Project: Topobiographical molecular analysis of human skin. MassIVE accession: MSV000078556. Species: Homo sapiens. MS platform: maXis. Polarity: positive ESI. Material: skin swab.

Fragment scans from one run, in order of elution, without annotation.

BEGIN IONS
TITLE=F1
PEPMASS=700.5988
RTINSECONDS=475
137.1246 45
163.0777 68
177.1097 89
216.1427 49
281.1620 53
309.1937 57
343.1522 66
414.3896 45
435.0986 57
455.3574 47
576.3683 51
683.5220 100
684.5413 51
698.3129 47
END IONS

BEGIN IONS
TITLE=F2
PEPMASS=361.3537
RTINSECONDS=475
105.0332 47
106.0390 10
107.0523 5
137.0547 4
139.1108 4
163.0749 100
164.0766 18
167.0428 4
243.1004 4
249.1833 5
279.0854 5
291.2022 4
297.2800 3
330.7949 5
END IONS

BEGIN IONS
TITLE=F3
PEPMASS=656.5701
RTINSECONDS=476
117.0947 22
155.8847 26
177.1088 22
233.1596 23
308.1597 23
313.3058 55
338.1095 46
357.3354 30
397.3897 23
416.2496 24
551.4601 33
577.0991 24
639.5051 100
640.5073 42
END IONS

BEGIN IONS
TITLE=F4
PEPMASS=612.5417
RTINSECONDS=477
98.0598 11
177.1114 12
245.1945 12
263.2464 11
279.1918 14
313.3070 17
338.1184 9
357.3307 11
358.3382 10
371.2353 23
593.3666 10
595.4798 100
596.4887 19
597.4829 12
END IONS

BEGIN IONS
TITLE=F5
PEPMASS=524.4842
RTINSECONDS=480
133.0862 11
177.1130 9
178.1220 10
195.1208 12
221.1378 10
269.2805 11
283.1743 30
298.9073 7
357.3394 8
443.3111 7
507.4233 100
508.4277 35
509.4289 19
522.5867 8
END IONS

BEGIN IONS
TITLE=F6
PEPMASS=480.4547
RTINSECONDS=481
112.0872 7
133.0824 24
177.1115 20
225.2594 8
239.1496 26
333.2151 7
334.2358 7
337.1320 10
338.1049 11
357.3363 17
419.3774 12
463.4001 100
464.4022 48
465.4164 11
END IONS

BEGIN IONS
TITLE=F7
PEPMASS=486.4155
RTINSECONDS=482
141.1104 24
178.0053 22
195.1237 23
212.1333 23
212.2578 22
237.1203 27
272.2617 24
313.2664 32
362.1044 25
405.3599 100
406.3616 42
415.7671 23
483.3676 22
484.4694 23
END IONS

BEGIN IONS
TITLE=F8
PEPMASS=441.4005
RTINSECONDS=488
107.0823 51
119.0869 93
123.1084 49
125.0997 71
135.0764 60
135.1190 100
138.1299 49
149.0968 93
172.0916 49
189.1628 58
281.9995 51
295.2915 58
397.3579 51
439.3352 60
END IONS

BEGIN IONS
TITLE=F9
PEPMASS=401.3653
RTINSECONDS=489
121.1002 46
133.0986 83
149.1324 50
159.1261 44
163.1062 50
173.0947 48
206.1980 44
207.2071 48
210.1426 52
273.2304 44
291.2565 100
365.3203 46
383.3233 60
399.2940 44
END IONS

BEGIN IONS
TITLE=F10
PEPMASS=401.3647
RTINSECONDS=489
121.0345 45
129.0692 51
131.0852 47
135.1156 51
142.0814 41
143.0833 55
157.0984 41
199.0768 41
265.2146 45
291.2649 47
371.2265 47
395.2361 43
399.1910 47
399.3103 100
END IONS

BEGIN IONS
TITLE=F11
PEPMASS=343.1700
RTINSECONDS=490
105.0325 51
106.0375 5
163.0757 100
163.1086 8
164.0812 21
185.0072 8
213.1276 10
255.2142 9
277.2481 7
280.0528 7
293.2278 9
304.1482 7
341.2625 9
END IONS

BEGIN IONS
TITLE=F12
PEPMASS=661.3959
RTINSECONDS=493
142.9401 33
177.1123 19
239.0888 51
265.0975 33
310.2855 19
318.3119 20
337.0972 26
458.8007 20
541.4059 100
542.4042 42
543.4160 46
606.3444 20
646.6465 21
659.4459 21
END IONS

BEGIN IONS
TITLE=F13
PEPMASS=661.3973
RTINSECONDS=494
119.0174 17
142.9390 22
195.0606 18
239.0877 36
317.2130 21
337.1171 20
343.2157 22
541.4067 100
542.1265 15
542.4172 44
557.4078 21
581.4750 16
582.4867 15
583.5101 20
END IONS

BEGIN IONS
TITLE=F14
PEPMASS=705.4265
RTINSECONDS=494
128.0322 5
141.0900 5
226.9500 5
243.1127 5
283.1135 5
309.1373 6
365.1358 100
366.1335 18
465.2069 5
585.4348 18
586.4382 15
601.4216 6
605.4359 6
618.2902 5
END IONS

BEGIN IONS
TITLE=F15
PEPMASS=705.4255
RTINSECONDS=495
142.9394 9
163.0731 8
239.0820 7
337.1085 5
365.1357 100
366.1378 18
585.4322 39
586.4398 19
587.4479 7
601.4225 6
603.4422 5
604.4385 6
605.4507 9
664.5925 5
END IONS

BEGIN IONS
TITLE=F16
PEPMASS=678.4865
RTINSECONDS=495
163.0723 5
269.7216 4
270.9411 4
337.1047 66
338.1081 16
365.1347 100
366.1382 21
367.1413 7
453.4204 4
591.7256 4
598.4897 36
599.4971 9
600.4972 5
603.4413 10
END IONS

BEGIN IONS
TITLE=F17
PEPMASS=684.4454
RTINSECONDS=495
189.0370 8
339.1234 8
365.1433 18
366.1415 18
368.1414 7
381.2696 8
397.2253 7
600.4930 8
603.3712 9
603.4453 100
603.8304 14
604.4463 18
664.4797 10
666.1927 9
END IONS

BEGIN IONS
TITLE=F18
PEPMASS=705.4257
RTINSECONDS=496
129.0693 4
163.0759 6
219.2024 3
237.0700 7
303.2129 4
330.1697 5
337.9247 4
365.1355 100
366.1387 14
405.2887 6
585.4312 17
586.4379 14
587.4280 4
601.4194 4
END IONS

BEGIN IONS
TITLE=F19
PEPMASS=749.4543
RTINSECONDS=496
173.1523 10
214.1624 12
239.0839 17
283.1159 18
298.7458 12
301.2193 11
309.1344 24
309.1589 10
337.2744 10
629.4584 100
630.4669 31
647.4667 14
648.4832 18
649.5001 14
END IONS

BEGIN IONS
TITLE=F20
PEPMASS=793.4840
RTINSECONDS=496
334.2395 18
337.1138 40
477.2668 18
477.3407 18
544.3143 21
563.3207 18
639.3913 18
648.4835 20
673.4867 100
674.4944 21
692.5087 21
704.5375 19
706.3686 31
777.3995 22
END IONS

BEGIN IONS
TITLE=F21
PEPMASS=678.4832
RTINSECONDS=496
186.9841 4
207.0183 5
337.1029 58
338.1068 9
339.1099 6
365.1367 100
366.0768 4
366.1344 16
367.1387 5
368.1569 4
528.0940 4
598.4886 36
599.4901 12
603.4407 8
END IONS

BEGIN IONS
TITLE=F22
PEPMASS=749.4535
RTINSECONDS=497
115.1104 12
173.1554 17
289.2358 21
309.1338 13
328.2647 13
337.1173 11
385.8139 11
585.4340 11
629.4586 100
630.4619 31
647.4756 15
648.4824 17
649.4605 12
649.5076 16
END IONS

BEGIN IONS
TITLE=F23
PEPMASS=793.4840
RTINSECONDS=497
123.0422 26
124.9996 24
203.1741 23
256.1013 23
355.1646 24
420.3487 27
673.4907 100
674.4915 70
692.4915 37
693.5020 50
790.5994 26
790.6832 23
791.2201 28
791.5911 45
END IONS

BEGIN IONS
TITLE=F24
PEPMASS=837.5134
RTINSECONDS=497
327.1417 28
416.3266 31
493.3448 33
525.8937 26
667.4097 28
673.4731 37
675.4575 26
717.5046 100
718.5137 49
736.5459 30
737.5223 28
749.4047 26
757.4981 29
835.5500 37
END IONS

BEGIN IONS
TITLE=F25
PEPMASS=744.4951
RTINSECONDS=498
117.0882 8
173.1503 16
223.1589 9
285.1771 8
287.1549 9
298.7354 9
309.1203 10
337.1047 16
403.2296 9
629.4650 25
647.4707 100
648.4667 19
649.4749 27
663.4500 10
END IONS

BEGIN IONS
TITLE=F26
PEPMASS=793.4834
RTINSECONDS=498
140.0645 17
142.9335 17
163.0782 15
235.0061 19
287.1433 21
365.1280 21
369.1530 21
433.0644 15
585.4280 20
673.4852 100
674.4936 50
675.4957 36
691.4936 15
692.4955 17
END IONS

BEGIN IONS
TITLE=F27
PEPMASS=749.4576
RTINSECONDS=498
107.0852 21
185.1289 21
214.1535 21
289.2355 27
328.1349 20
449.3209 23
585.4351 42
629.4604 100
630.4540 52
631.4722 24
648.4799 27
649.4840 22
649.5366 23
745.5333 31
END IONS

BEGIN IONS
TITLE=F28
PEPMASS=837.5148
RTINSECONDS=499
115.1086 32
142.9359 37
175.1279 28
331.1927 32
495.5699 30
496.5796 29
521.9703 29
717.5063 87
718.5004 100
719.5073 35
736.5273 76
737.5280 38
738.5408 46
757.5684 32
END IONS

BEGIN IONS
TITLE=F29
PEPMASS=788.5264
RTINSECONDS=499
107.0831 9
291.1919 9
319.0359 9
339.1097 9
365.1338 14
367.2148 9
443.2724 16
446.0958 9
585.4207 9
673.4933 16
687.5317 16
691.4954 100
692.4969 50
785.5567 9
END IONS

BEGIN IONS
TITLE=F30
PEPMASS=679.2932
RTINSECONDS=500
243.0996 3
336.9930 2
337.1053 53
338.1049 13
338.3449 2
339.1050 3
365.1364 100
366.1371 19
367.1362 9
554.1507 2
590.4347 2
676.3928 2
677.5032 5
END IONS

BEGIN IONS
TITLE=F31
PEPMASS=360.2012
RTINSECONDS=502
105.0330 36
106.0370 7
123.0444 4
130.0470 3
130.1399 3
147.1721 3
149.0547 3
149.9469 3
163.0401 3
163.0764 100
164.0768 16
236.9916 5
244.2146 3
345.7844 3
END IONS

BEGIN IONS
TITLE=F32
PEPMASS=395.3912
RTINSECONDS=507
105.0691 36
119.0854 27
123.1161 21
133.1013 48
145.1016 100
147.1156 27
157.0999 22
159.1153 51
173.1319 35
227.1800 25
255.2119 27
289.2873 24
327.3012 22
393.3008 25
END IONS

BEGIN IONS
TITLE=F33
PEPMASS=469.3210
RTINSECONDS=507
95.0490 68
153.0870 53
175.0174 100
177.1070 50
238.1408 63
270.1070 53
307.2632 68
342.3065 53
362.2025 58
389.9255 53
408.8346 61
417.0692 58
439.2600 50
453.0097 53
END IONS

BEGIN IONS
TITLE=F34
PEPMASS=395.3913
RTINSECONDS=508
105.0704 44
131.0856 25
133.1007 73
143.0833 27
145.1010 100
147.1149 64
157.0993 35
159.1186 97
161.1296 26
173.1309 30
201.1644 41
213.1645 29
227.1840 36
255.2109 33
END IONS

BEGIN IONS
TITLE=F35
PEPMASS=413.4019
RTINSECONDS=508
111.1168 17
119.0876 17
133.1025 15
151.1410 18
159.1177 21
177.1257 31
187.1473 14
233.2328 16
241.1934 26
261.2579 18
301.1412 23
395.3675 100
396.3711 52
411.3665 19
END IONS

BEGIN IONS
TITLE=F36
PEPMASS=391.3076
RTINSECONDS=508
113.1361 9
119.0891 13
121.0281 10
121.1068 7
126.9838 7
129.9926 8
149.0229 100
150.0253 13
153.0232 8
167.0329 14
187.1473 8
199.1499 13
355.0711 7
389.2468 7
END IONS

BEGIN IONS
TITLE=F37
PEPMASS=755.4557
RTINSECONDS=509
137.1270 8
173.1490 9
231.1783 8
245.1384 9
259.9212 7
290.2394 8
299.2477 8
353.0881 9
365.1357 100
366.1424 20
484.3911 8
647.2739 9
739.4657 8
744.1013 8
END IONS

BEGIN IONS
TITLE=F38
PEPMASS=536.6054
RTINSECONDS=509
133.1055 71
166.1292 54
173.1465 54
179.0919 56
193.1157 54
214.9662 54
219.1670 63
257.1174 66
284.2950 100
341.2259 51
366.1429 85
369.3633 54
406.3340 68
523.3889 54
END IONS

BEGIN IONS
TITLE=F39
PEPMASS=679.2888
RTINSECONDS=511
163.0806 3
255.8244 4
279.1583 4
283.2613 9
297.2352 4
310.8670 4
337.1024 39
338.1084 26
339.1040 5
365.1360 100
366.1375 25
614.3460 4
676.5115 5
677.5060 5
END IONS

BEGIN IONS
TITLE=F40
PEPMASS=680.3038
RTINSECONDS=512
107.9635 3
153.1362 4
269.8554 3
337.1035 45
338.1041 14
355.0670 3
364.8600 4
365.1350 100
366.0840 4
366.1414 35
367.1443 6
370.2770 4
407.2922 4
677.9656 3
END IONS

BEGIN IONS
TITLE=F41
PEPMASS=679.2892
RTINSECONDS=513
140.0928 3
199.0039 3
241.1975 3
283.2589 3
313.2661 3
337.1061 33
338.1066 9
365.0539 4
365.1360 100
366.1403 27
495.2601 3
662.7023 3
676.5377 3
676.6411 3
END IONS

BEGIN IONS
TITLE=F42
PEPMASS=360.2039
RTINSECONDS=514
105.0337 23
106.0357 2
158.9709 2
163.0756 100
164.0785 11
END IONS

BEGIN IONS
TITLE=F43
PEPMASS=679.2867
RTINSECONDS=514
115.1044 3
135.9397 3
238.1224 3
283.2630 4
327.2351 4
337.1048 57
338.1059 13
339.1042 9
365.1364 100
365.9624 3
366.1386 30
367.1453 7
475.9600 3
675.4160 4
END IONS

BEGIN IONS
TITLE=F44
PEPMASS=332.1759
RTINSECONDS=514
92.8903 5
105.0332 31
135.0763 4
143.8335 5
149.0592 100
150.0634 13
151.0605 4
152.9985 6
209.1148 10
248.0922 5
249.0295 5
277.1753 4
290.1343 4
END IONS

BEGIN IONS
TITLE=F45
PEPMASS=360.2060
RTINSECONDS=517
76.9783 3
105.0329 57
106.0351 6
131.9587 3
163.0755 100
164.0787 17
164.9626 3
165.0789 2
221.1201 4
235.1678 3
END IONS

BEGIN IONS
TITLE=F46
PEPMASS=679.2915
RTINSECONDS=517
134.1167 3
173.1549 3
233.1748 3
283.2596 10
337.1021 55
337.9831 3
338.1063 18
365.1367 100
365.7914 4
366.1398 42
367.1441 7
367.1770 4
659.5839 3
676.6070 4
END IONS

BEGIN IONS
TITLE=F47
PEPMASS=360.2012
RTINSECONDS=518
105.0329 45
106.0367 3
111.0827 3
163.0761 100
164.0769 17
165.0810 3
199.0572 3
221.1318 3
249.1111 3
295.2026 3
END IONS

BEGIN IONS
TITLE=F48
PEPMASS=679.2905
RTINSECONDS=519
125.0997 2
241.2129 2
335.2251 2
337.1051 60
338.1081 11
339.1106 3
365.1363 100
366.1404 19
367.1429 3
END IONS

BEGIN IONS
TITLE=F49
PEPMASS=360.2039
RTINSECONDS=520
79.9032 3
105.0332 41
106.0371 7
106.0548 3
123.9481 3
163.0742 100
164.0756 12
165.0826 3
217.0820 4
243.1252 3
323.1940 3
323.2226 3
344.1594 3
END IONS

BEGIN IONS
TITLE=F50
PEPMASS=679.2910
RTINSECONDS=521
141.1183 2
165.0979 3
171.0914 3
213.1625 3
308.9594 2
337.1055 47
338.1108 14
339.1095 2
365.1358 100
366.1355 29
367.1466 7
415.7952 2
661.5766 2
677.5081 3
END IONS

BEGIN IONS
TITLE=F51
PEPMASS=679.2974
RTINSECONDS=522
107.9656 2
141.1161 4
186.1286 2
208.9021 2
243.1003 5
283.2591 4
304.9290 2
337.1053 41
338.1078 9
339.1052 3
365.1358 100
366.1404 19
676.5839 3
677.5999 3
END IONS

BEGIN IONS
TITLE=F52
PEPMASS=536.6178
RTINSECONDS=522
103.0742 36
211.2421 31
214.2147 37
251.1520 33
264.2681 57
284.2951 100
311.1687 34
326.3401 39
338.1015 33
340.1138 34
365.1396 52
517.1481 34
520.4929 43
534.3784 51
END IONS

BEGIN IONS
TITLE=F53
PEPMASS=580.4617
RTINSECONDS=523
167.0891 30
173.1513 79
214.1594 30
328.7512 38
338.1100 31
543.3728 35
568.9324 89
569.4263 46
569.9487 48
571.4108 58
571.9105 69
577.4484 53
577.9469 100
578.4616 38
END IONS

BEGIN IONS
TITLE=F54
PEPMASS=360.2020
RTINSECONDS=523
104.9377 3
105.0328 34
106.0360 5
147.0443 2
162.9614 2
163.0756 100
164.0772 12
165.0827 3
177.0938 3
214.9604 3
221.1171 2
322.2475 2
END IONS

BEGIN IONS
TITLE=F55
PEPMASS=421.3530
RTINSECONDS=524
92.0109 35
151.1009 45
167.9255 35
205.1023 37
209.7825 37
269.8589 33
283.2664 42
286.0945 33
302.8944 35
337.1034 100
338.1140 33
362.1044 37
365.1290 58
377.3347 38
END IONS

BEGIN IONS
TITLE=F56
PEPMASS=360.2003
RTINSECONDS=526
99.8875 2
105.0326 41
106.0369 3
159.0233 3
163.0755 100
164.0788 17
165.0775 3
221.1200 3
END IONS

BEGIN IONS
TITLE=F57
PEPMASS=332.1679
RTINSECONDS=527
105.0346 22
106.0376 6
107.9656 4
134.8569 4
149.0598 100
150.0639 12
160.0002 4
209.1148 4
END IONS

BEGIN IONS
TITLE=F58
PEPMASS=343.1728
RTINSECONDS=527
105.0335 31
106.0384 4
163.0756 100
164.0787 21
211.1641 5
251.1992 3
287.1884 4
295.0454 4
309.2067 3
341.1266 4
END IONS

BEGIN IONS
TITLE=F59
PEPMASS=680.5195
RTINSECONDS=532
251.0483 6
261.1140 5
327.0799 10
337.1053 54
365.1356 100
366.1359 17
367.1484 7
383.1380 19
439.2008 24
495.2600 11
496.2717 6
607.3890 5
663.4532 33
664.4590 15
END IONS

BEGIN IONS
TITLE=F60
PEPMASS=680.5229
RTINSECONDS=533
307.1056 8
327.0754 19
328.0851 10
337.1043 42
338.1057 9
365.1353 100
366.1374 21
383.1422 21
384.1450 12
439.2038 30
495.2644 15
663.4510 58
664.4566 24
665.4608 8
END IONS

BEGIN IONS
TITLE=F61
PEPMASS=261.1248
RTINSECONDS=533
90.9743 85
243.1345 100
259.0866 50
END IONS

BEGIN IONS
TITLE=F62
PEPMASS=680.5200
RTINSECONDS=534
327.0767 10
337.1037 57
338.1088 18
365.1359 100
366.1384 33
383.1418 19
384.1465 7
439.2029 22
440.2025 7
495.2673 12
607.3887 12
663.4532 58
664.4567 39
665.4568 9
END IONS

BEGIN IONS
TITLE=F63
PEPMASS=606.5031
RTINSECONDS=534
116.1156 25
117.0898 34
174.1549 28
231.1934 36
241.2068 26
267.1535 54
291.2126 24
337.1081 30
365.1350 96
366.1371 30
597.9542 100
598.4575 68
598.9462 31
600.9339 43
END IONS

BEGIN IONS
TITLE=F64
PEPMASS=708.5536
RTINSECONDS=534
184.8876 3
227.1989 4
251.0462 5
327.0748 8
365.1340 100
366.1407 11
367.1411 4
383.1412 18
384.1477 8
439.2014 14
495.2629 12
496.2641 5
663.4542 23
664.4543 11
END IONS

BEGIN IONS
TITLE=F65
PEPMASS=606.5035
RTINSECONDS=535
115.1143 34
173.1534 32
231.1919 25
261.1083 27
269.7167 28
272.1928 42
337.0991 24
365.1341 47
366.1475 27
597.9550 100
598.4514 59
598.9554 20
600.9375 21
604.4002 21
END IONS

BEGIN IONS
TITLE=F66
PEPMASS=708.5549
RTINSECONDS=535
327.0768 13
365.1360 100
365.1946 6
366.1379 17
367.1375 12
383.1407 22
384.1399 7
439.2047 37
440.2061 6
495.2655 21
496.2703 6
607.3923 6
663.4523 21
664.4613 13
END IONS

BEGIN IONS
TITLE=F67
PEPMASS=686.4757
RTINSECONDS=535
117.0930 58
185.1182 47
227.2019 54
272.1978 56
328.0918 47
362.8890 51
379.9082 51
427.3117 56
496.2543 54
648.4023 51
665.4701 74
665.6337 51
666.4698 100
684.5251 58
END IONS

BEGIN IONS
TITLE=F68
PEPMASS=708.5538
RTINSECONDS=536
327.0805 8
328.0808 4
365.1354 100
366.1372 37
383.1388 26
384.1402 5
439.2015 28
440.2078 7
495.2666 12
663.4511 40
663.5290 4
664.4594 16
665.4507 5
666.4880 4
END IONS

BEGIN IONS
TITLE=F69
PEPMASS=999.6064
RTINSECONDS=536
115.0745 6
302.9358 5
325.0339 5
335.1778 6
335.2288 5
337.1039 100
338.1095 34
339.1076 11
363.0129 5
417.8250 5
664.4659 9
685.4348 34
686.4330 14
956.2728 5
END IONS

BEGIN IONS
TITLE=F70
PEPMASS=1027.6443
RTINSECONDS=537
316.0985 3
343.8681 4
363.2289 4
365.1357 100
366.1392 18
367.1414 3
371.8705 3
495.2630 5
561.2505 3
664.5104 3
685.4401 11
686.4380 3
687.4369 5
714.5314 3
END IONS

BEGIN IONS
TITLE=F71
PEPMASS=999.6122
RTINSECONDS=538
82.1115 5
218.9140 5
225.0610 5
225.1535 4
337.0517 5
337.1040 100
338.1097 11
339.1036 5
441.2003 5
537.1937 4
685.4338 23
687.4526 5
829.3774 4
957.7249 4
END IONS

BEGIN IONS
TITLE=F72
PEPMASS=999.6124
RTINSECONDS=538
141.1090 3
189.1300 2
190.7797 2
211.0140 3
256.0600 2
337.1038 100
338.1082 29
339.1139 3
496.2697 2
685.4343 23
686.4417 4
687.4451 2
688.4436 4
833.7865 3
END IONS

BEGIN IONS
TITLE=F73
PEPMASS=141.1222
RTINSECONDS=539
112.0862 100
116.9705 12
END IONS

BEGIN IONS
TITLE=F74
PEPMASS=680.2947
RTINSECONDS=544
175.1333 4
327.0763 7
337.1050 52
338.1061 7
365.1352 100
366.1382 12
367.1426 6
383.1391 9
384.1403 4
439.2008 11
495.2746 4
663.4521 21
664.4538 5
665.4578 4
END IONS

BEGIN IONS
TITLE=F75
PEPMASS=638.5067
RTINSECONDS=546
155.0492 21
173.1503 41
233.1729 28
357.2888 21
365.1474 20
626.9747 40
627.4781 24
628.0092 24
629.4461 38
635.4848 100
635.9923 71
636.4937 86
636.5613 22
636.9991 38
END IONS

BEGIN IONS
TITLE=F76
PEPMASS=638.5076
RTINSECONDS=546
117.0930 17
173.1530 36
233.1757 18
272.2032 14
272.6949 12
298.7389 19
446.3269 18
626.9725 22
627.9707 26
629.4499 17
629.6744 13
635.4883 49
635.9899 100
636.4918 88
END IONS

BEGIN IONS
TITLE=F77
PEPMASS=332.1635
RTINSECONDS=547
90.8909 5
105.0339 36
133.0894 4
135.0787 4
148.8388 6
149.0598 100
150.0630 18
197.0481 4
201.1640 5
265.1337 5
291.1208 4
END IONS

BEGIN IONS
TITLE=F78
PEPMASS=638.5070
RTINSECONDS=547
115.1125 17
173.1526 29
175.1332 18
269.7245 11
311.2214 10
626.9709 19
627.4734 10
627.9849 14
629.4536 14
630.4556 14
635.4895 100
635.9915 75
636.4908 39
636.9897 11
END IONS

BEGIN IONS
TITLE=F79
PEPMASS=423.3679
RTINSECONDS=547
107.9636 20
221.2028 29
252.9088 25
261.8995 20
269.8719 20
279.1585 23
337.1025 100
338.1191 20
365.1316 19
377.3176 18
378.3265 24
379.3308 20
405.3248 14
407.3365 20
END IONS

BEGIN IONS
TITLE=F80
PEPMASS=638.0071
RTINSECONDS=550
133.0803 8
214.1566 17
289.2492 9
336.7670 8
365.1362 10
573.7794 8
621.4751 8
626.9810 12
627.4745 12
629.9413 12
635.4882 100
635.9895 81
636.4233 8
636.4960 47
END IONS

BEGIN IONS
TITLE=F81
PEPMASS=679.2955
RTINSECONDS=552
283.2676 3
337.1041 48
338.1098 8
339.1101 3
365.1363 100
366.1391 22
367.1378 3
368.1464 2
663.4508 3
END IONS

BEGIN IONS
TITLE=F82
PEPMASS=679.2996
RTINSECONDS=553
141.1184 3
216.1602 2
283.2651 5
337.1049 51
338.1095 10
339.1089 3
365.1361 100
366.1391 16
367.1417 5
481.8735 3
663.4554 3
664.4506 2
676.6027 2
677.4565 2
END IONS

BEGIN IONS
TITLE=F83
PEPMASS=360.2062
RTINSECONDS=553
105.0329 44
106.0352 5
163.0759 100
164.0789 20
165.0878 2
177.0964 2
192.9412 2
207.8975 3
224.8910 2
245.0761 3
255.8564 3
END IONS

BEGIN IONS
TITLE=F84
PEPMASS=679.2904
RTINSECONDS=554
283.2605 4
335.1813 3
337.1043 52
338.1066 24
339.1113 2
365.1351 100
366.1390 33
367.1371 8
663.4632 3
676.6126 5
677.5048 4
END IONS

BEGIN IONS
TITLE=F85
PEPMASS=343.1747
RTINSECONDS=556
105.0326 37
106.0335 4
125.1064 5
133.0857 5
141.0878 5
143.9934 4
163.0752 100
164.0782 15
223.1263 4
279.1918 4
281.2421 4
309.2125 5
340.3890 4
341.2572 6
END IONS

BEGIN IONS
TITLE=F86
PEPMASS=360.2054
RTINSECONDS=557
105.0332 26
106.0342 3
107.9667 2
163.0752 100
164.0783 18
343.1533 2
END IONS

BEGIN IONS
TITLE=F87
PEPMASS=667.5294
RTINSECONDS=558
80.0632 16
115.0703 16
117.0934 19
351.1218 15
365.1324 23
366.3544 16
480.4081 15
656.4950 27
658.9756 21
664.5052 84
665.0099 100
665.5155 41
665.6423 16
666.0128 32
END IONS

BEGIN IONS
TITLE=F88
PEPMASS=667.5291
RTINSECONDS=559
173.1538 15
231.1954 11
309.2741 11
353.0820 13
365.1353 17
478.0319 10
656.0046 20
656.4964 33
658.4736 13
664.5079 95
665.0102 100
665.4114 15
665.5134 48
666.0146 23
END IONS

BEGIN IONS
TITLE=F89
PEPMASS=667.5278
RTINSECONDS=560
115.0703 8
115.1120 15
117.0914 10
173.1521 12
231.1945 15
269.7160 12
405.3208 9
655.9901 13
656.4978 19
658.4814 17
664.5089 82
665.0148 100
665.5120 33
666.0098 33
END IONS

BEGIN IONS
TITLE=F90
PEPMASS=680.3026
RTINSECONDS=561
283.2645 3
337.1033 38
338.1063 8
339.1104 3
365.1356 100
366.1387 25
367.1426 5
677.9482 3
678.5862 2
END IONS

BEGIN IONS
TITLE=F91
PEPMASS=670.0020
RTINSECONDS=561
98.0657 8
115.1087 8
214.1597 16
340.1251 8
357.9018 8
365.1270 16
486.3405 10
528.4139 8
666.9869 66
667.1891 7
667.4233 9
667.4908 100
667.9878 56
668.4903 11
END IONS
